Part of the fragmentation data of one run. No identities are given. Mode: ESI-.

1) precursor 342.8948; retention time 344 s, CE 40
|m/z|INTENSITY|
|:---|:---|
|78.9593|26.0|
|170.8937|2.4|
|201.0716|59.6|
|202.0788|98.5|
|202.9801|3.1|
|203.0875|100.0|
|260.8927|40.0|
|324.8864|3.5|

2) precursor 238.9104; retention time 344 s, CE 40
|m/z|INTENSITY|
|:---|:---|
|59.0142|2.6|
|62.0055|2.6|
|78.9593|8.9|
|113.0669|2.6|
|201.0715|62.2|
|202.0788|87.8|
|203.0872|100.0|
|203.7970|2.5|

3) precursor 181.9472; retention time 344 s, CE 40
|m/z|INTENSITY|
|:---|:---|
|61.9884|100.0|
|79.7722|9.1|
|95.2536|8.6|
|96.9688|9.1|
|107.6273|9.0|
|127.3648|8.1|
|163.2078|9.1|

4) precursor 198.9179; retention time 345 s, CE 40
|m/z|INTENSITY|
|:---|:---|
|57.0879|9.5|
|78.8858|9.6|
|78.9592|100.0|

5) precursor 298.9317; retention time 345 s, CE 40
|m/z|INTENSITY|
|:---|:---|
|54.0853|2.6|
|59.0141|9.8|
|78.9593|10.2|
|200.9553|7.0|
|201.0716|55.8|
|201.0954|3.2|
|202.0788|97.5|
|203.0514|2.9|
|203.0871|100.0|
|217.0036|3.1|
|253.3167|2.7|

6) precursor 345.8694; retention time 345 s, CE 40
|m/z|INTENSITY|
|:---|:---|
|58.9543|2.4|
|61.9884|12.3|
|117.9318|3.0|
|120.0212|2.4|
|198.0732|2.7|
|201.0715|46.2|
|202.0555|5.3|
|202.0788|81.8|
|203.0870|100.0|
|219.0787|2.7|
|225.0132|2.3|
|260.8928|2.8|

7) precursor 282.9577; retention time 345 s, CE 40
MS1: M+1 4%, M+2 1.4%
|m/z|INTENSITY|
|:---|:---|
|59.0139|35.8|
|68.0755|2.2|
|72.0964|2.1|
|78.9591|80.5|
|141.0171|2.9|
|200.9548|60.1|
|201.0244|2.3|
|201.0715|50.8|
|202.0788|76.2|
|202.9762|2.3|
|203.0870|100.0|
|219.0810|3.1|
|238.7269|2.2|

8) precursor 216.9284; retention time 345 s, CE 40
|m/z|INTENSITY|
|:---|:---|
|59.0139|100.0|
|78.9591|6.7|
|96.9694|9.4|
|132.9821|2.6|
|174.9926|30.7|
|201.0712|30.0|
|202.0788|53.0|
|203.0521|2.0|
|203.0870|58.8|

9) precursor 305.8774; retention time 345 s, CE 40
|m/z|INTENSITY|
|:---|:---|
|59.0140|3.3|
|61.9885|9.6|
|78.9591|3.1|
|201.0718|50.4|
|202.0788|100.0|
|202.9784|2.8|
|203.0872|98.1|

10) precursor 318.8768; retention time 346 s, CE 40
|m/z|INTENSITY|
|:---|:---|
|78.9595|12.3|
|168.8138|2.8|
|201.0717|52.9|
|202.0788|100.0|
|203.0874|89.9|
|260.8940|3.4|
|269.7511|3.1|

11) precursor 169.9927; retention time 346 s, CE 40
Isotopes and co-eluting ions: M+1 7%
|m/z|INTENSITY|
|:---|:---|
|59.1793|88.5|
|93.1911|100.0|
|154.2607|92.3|

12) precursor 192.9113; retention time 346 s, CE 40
|m/z|INTENSITY|
|:---|:---|
|95.0839|42.8|
|174.9010|62.6|
|192.9112|100.0|

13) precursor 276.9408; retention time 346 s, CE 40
|m/z|INTENSITY|
|:---|:---|
|70.9316|2.8|
|78.9593|8.8|
|194.9382|3.5|
|201.0717|53.7|
|202.0788|98.7|
|203.0871|100.0|
|213.7857|2.6|
|219.0818|3.3|

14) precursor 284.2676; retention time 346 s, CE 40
|m/z|INTENSITY|
|:---|:---|
|61.9886|2.8|
|78.9593|4.1|
|201.0718|62.3|
|201.9586|3.4|
|202.0788|94.6|
|203.0873|100.0|
|210.1886|2.5|
|219.0820|3.4|
|284.2687|11.1|

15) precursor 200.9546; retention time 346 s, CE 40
|m/z|INTENSITY|
|:---|:---|
|59.0139|100.0|
|78.9590|51.1|
|178.9061|3.0|
|200.9553|3.5|

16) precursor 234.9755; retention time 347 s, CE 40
|m/z|INTENSITY|
|:---|:---|
|59.0140|8.1|
|77.9160|2.7|
|81.0910|2.4|
|105.0704|2.4|
|116.9285|33.8|
|117.8580|2.8|
|191.8733|2.8|
|201.0714|49.4|
|202.0788|90.8|
|202.9773|3.4|
|203.0524|3.0|
|203.0870|100.0|

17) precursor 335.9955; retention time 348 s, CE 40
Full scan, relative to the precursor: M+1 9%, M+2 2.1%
|m/z|INTENSITY|
|:---|:---|
|58.9249|2.5|
|78.9590|12.6|
|101.8628|2.8|
|112.0518|29.5|
|142.9629|5.9|
|145.1247|2.4|
|201.0714|57.1|
|202.0788|99.6|
|203.0872|100.0|
|219.0835|3.2|
|253.9938|4.6|
|289.9481|2.8|

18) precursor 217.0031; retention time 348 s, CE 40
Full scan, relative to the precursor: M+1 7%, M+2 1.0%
|m/z|INTENSITY|
|:---|:---|
|59.0141|9.0|
|60.0175|5.0|
|201.0715|64.0|
|202.0788|93.5|
|203.0872|100.0|

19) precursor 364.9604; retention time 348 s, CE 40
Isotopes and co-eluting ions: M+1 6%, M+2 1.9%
|m/z|INTENSITY|
|:---|:---|
|59.0140|19.0|
|78.9591|27.8|
|81.0864|3.4|
|200.9550|36.9|
|201.0714|56.0|
|202.0788|86.2|
|203.0521|3.0|
|203.0870|100.0|
|282.9580|13.1|
|347.2622|3.0|

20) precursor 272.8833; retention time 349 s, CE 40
|m/z|INTENSITY|
|:---|:---|
|116.9286|46.1|
|121.9289|2.8|
|150.0628|3.1|
|191.2380|2.6|
|201.0714|53.8|
|202.0788|100.0|
|203.0870|96.3|
|272.8841|6.1|

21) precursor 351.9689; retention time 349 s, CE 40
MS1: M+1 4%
|m/z|INTENSITY|
|:---|:---|
|78.9591|10.7|
|80.9455|3.0|
|100.9011|2.7|
|112.0530|3.4|
|201.0715|49.4|
|202.0788|96.7|
|202.9798|4.3|
|203.0872|100.0|
|231.0072|3.1|
|326.3749|3.0|

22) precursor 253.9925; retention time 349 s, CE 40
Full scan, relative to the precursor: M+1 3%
|m/z|INTENSITY|
|:---|:---|
|78.9591|6.9|
|145.8181|2.6|
|201.0713|49.4|
|202.0788|100.0|
|203.0870|95.1|
|217.1700|2.6|

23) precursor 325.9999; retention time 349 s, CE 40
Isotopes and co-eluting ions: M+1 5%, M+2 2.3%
|m/z|INTENSITY|
|:---|:---|
|59.0140|21.0|
|78.9592|47.5|
|102.8851|2.8|
|184.9597|14.7|
|201.0717|48.5|
|202.0788|100.0|
|202.9798|3.6|
|203.0874|93.7|
|243.9968|29.5|

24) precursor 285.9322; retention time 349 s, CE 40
|m/z|INTENSITY|
|:---|:---|
|61.9885|23.1|
|187.9156|3.7|
|201.0713|50.7|
|202.0788|92.0|
|202.9776|4.3|
|203.0514|3.6|
|203.0872|100.0|
|210.0492|2.8|
|219.0830|3.8|

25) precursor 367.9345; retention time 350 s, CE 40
|m/z|INTENSITY|
|:---|:---|
|61.9884|28.0|
|147.9485|2.8|
|187.8642|3.1|
|201.0718|59.1|
|202.0556|6.6|
|202.0788|100.0|
|203.0872|96.4|
|285.9308|3.4|

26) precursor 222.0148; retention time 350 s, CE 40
|m/z|INTENSITY|
|:---|:---|
|78.9591|62.2|
|140.0119|29.7|
|189.2434|3.0|
|201.0714|48.3|
|202.0788|100.0|
|202.9781|3.5|
|203.0873|95.5|

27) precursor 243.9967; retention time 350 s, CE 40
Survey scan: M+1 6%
|m/z|INTENSITY|
|:---|:---|
|77.0755|3.0|
|78.9591|19.6|
|201.0719|51.4|
|202.0556|6.6|
|202.0788|90.7|
|203.0872|100.0|
|225.2048|3.3|

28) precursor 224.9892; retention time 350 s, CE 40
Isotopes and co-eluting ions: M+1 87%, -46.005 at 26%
|m/z|INTENSITY|
|:---|:---|
|61.9885|37.6|
|78.9593|10.4|
|108.9910|4.5|
|130.0950|2.5|
|130.1230|3.1|
|140.0117|4.3|
|201.0713|49.8|
|202.0788|92.4|
|203.0875|100.0|

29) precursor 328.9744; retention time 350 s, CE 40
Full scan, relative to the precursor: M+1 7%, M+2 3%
|m/z|INTENSITY|
|:---|:---|
|51.9867|2.7|
|59.0141|7.8|
|61.9884|31.9|
|93.8821|2.5|
|201.0713|58.1|
|202.0788|90.0|
|203.0520|2.9|
|203.0872|100.0|
|246.9742|4.0|

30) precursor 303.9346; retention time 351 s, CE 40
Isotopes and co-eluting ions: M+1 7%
|m/z|INTENSITY|
|:---|:---|
|66.0099|2.8|
|66.0226|3.1|
|78.9594|9.1|
|201.0717|54.0|
|202.0788|95.8|
|203.0871|100.0|
|260.8943|6.0|
|262.8021|2.9|
|295.8351|2.9|

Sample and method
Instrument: Thermo Orbitrap Exploris 120
Study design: Intestinal epithelial cell-specific TIGAR knockout mice were compared with floxed control mice to test whether accumulation of 6-phosphogluconate and lactate seen in TIGAR-knockout cells is conserved in vivo. Colon tissue from three mice per genotype was analysed by untargeted metabolomics.
Run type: pooled QC
Method: QC scan range m/z 150-400
This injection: chromatography: HILIC; Atlantis Premier BEH Z-HILIC Column (2.1 × 100 mm, 1.7 μm); material: Colon
Dataset: Untargeted metabolomics of the colon tissues from TIGARf/f mice and TIGARf/fVil1-Cre mice
